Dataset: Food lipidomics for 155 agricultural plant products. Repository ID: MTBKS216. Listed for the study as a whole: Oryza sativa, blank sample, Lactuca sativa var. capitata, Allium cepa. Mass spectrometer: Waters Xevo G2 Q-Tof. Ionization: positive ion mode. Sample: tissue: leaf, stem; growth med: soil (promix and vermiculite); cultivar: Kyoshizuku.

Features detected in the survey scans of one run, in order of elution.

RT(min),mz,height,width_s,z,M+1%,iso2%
11.35,151.124,5.4e2,3,-,-,-
11.35,711.477,3.6e2,4,-,-,-
11.35,536.435,5.6e2,3,-,-,-
11.35,427.379,5.4e2,4,-,-,-
11.35,766.745,4.2e2,2,-,-,-
11.35,170.154,3.7e2,2,-,-,-
11.36,871.565,7.0e2,2,-,-,-
11.36,155.118,6.7e2,7,-,-,-
11.36,1007.899,5.1e2,2,-,-,-
11.36,114.089,5.1e2,3,-,-,-
11.36,409.385,7.4e2,2,-,-,-
11.36,872.583,4.7e2,1,-,-,-
11.36,450.340,4.2e2,2,-,-,-
11.36,711.446,6.3e2,2,-,-,-
11.36,934.936,3.6e2,3,-,-,-
11.37,757.537,4.8e2,2,-,-,-
11.37,450.355,4.7e2,3,-,-,-
11.38,715.514,4.0e2,2,-,-,-
11.38,712.485,1.1e3,3,-,-,-
11.38,1244.057,5.5e2,1,-,-,-
11.38,279.164,4.5e2,2,-,-,-
11.39,158.156,5.7e2,2,-,-,-
11.39,125.109,5.7e2,10,-,-,-
11.39,710.463,7.0e2,7,-,-,-
11.39,691.512,4.0e2,4,-,-,-
11.40,695.455,5.0e2,3,-,-,-
11.40,766.741,3.6e2,1,-,-,-
11.40,893.539,8.9e2,3,-,-,-
11.40,392.287,6.1e2,3,-,-,-
11.41,940.873,5.8e2,3,1,33,-
11.41,142.120,3.5e2,1,-,-,-
11.41,714.498,6.1e2,6,-,-,-
11.41,872.561,4.2e2,2,-,-,-
11.42,171.150,7.4e2,3,-,-,-
11.42,338.341,5.8e2,6,-,-,-
11.42,695.461,5.9e2,3,-,-,-
11.42,199.170,4.7e2,4,-,-,-
11.43,712.496,6.5e2,2,-,-,-
11.43,689.499,4.7e2,2,-,-,-
11.43,301.211,3.9e2,3,-,-,-
